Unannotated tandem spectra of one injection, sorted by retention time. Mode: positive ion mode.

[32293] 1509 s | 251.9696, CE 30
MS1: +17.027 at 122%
74.9631 17
102.1274 100
104.1083 16
218.0510 16

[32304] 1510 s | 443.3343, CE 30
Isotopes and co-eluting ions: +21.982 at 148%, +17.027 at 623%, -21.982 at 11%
60.9306 12
65.7798 12
325.4596 12
337.0726 13
443.3343 100

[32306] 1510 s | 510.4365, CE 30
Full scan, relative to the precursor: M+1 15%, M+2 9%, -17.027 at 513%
133.0851 100
164.1917 71
169.9214 73
186.9444 65

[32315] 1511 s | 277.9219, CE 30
107.9667 100
132.1392 34
147.1842 25
165.9325 32

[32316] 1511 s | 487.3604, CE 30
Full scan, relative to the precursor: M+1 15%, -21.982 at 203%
52.0024 20
337.6700 19
433.9756 19
487.3635 100

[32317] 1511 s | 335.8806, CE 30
107.9667 100
111.8653 63
119.6868 68
258.6556 63
329.7524 80

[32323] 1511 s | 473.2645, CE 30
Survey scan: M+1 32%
59.0603 100
80.9137 18
127.0843 18

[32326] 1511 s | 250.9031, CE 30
107.9111 24
107.9669 35
118.1230 55
119.1263 41
122.9226 26
132.1386 83
133.1421 100
192.1338 30

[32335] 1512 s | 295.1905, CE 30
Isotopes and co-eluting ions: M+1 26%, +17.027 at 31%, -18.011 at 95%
62.2775 99
288.0317 100

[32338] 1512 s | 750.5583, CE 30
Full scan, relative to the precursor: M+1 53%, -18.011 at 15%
88.1120 100

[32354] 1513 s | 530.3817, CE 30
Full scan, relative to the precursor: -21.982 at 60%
60.5767 40
88.1121 42
90.6336 34
97.2633 33
106.2797 40
116.5250 39
140.1055 100
250.1519 34

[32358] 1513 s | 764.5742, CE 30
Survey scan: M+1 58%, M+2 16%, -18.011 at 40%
102.1275 100

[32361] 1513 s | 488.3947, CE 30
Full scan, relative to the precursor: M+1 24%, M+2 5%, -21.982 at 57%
77.1916 100
93.6404 76
168.9955 78

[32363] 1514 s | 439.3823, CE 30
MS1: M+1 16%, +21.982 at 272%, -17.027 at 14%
52.9278 64
89.0598 100
106.1445 69
133.0869 89

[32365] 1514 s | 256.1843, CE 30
63.9144 40
194.0094 82
224.2170 50
256.1853 100

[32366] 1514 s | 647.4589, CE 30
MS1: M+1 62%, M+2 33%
90.0880 21
98.9251 19
166.1766 19
578.2594 25
647.4539 100

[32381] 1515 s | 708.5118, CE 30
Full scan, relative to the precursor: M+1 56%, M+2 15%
86.9413 25
274.1715 25
495.2670 80
551.3300 100
607.3930 62
663.4534 30

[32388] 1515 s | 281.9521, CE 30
104.9926 100
150.0264 33
200.9833 34

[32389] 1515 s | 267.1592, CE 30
52.9758 84
53.9088 86
53.9491 94
57.0006 86
73.9053 96
75.9435 82
87.0710 83
136.8601 84
140.9863 100
141.9849 92
151.9208 83
155.8246 85
179.8729 89
203.0699 85
205.0082 100
219.1409 93
226.1241 97
254.9686 83

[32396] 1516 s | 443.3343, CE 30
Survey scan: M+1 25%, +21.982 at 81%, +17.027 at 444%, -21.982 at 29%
126.0585 14
184.0597 18
354.7221 17
443.3360 100

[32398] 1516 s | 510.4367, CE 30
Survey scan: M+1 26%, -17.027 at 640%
298.3341 100
330.0190 88
335.0092 89
430.7342 90
480.5338 82

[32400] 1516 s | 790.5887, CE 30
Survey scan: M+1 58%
89.0599 66
133.0866 100
149.8285 60
285.1100 72

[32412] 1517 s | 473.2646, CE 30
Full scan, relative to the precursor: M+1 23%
59.0603 100
67.0018 21
115.9789 25
250.7228 21
403.2737 21

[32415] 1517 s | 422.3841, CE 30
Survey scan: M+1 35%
69.6911 81
86.7979 95
92.8149 82
95.0858 91
101.4101 89
272.4067 100
373.5083 93

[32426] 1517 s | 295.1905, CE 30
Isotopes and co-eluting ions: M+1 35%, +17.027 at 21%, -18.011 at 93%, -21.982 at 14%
51.7513 100
56.1865 99
76.0047 99

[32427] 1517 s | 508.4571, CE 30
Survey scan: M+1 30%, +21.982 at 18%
88.1123 100
96.0305 59
118.1225 60
164.9815 56
441.0186 51

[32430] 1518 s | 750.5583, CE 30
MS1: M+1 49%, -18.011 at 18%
88.1119 100

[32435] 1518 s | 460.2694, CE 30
83.1128 26
119.0855 53
159.0654 100
266.7347 29
383.3177 93

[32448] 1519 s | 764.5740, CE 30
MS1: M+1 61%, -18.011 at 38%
102.1276 100

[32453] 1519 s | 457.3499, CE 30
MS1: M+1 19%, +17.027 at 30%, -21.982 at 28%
138.1012 18
190.9301 18
266.1196 18
286.0015 17
378.7267 18
457.3526 100

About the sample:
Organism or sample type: Caenorhabditis elegans
Mass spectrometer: Thermo Orbitrap ID-X Tribrid
Study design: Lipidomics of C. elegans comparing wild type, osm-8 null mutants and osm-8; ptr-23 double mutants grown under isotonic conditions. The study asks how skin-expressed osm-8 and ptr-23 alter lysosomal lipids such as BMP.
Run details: medium: NGM plates with OP50, 51 mM NaCl; method: positive mode lipidomics, C18; material: whole worms (day 1 adults); time: day 1 adult; genotype: osm-8(dr170) mutant
Title: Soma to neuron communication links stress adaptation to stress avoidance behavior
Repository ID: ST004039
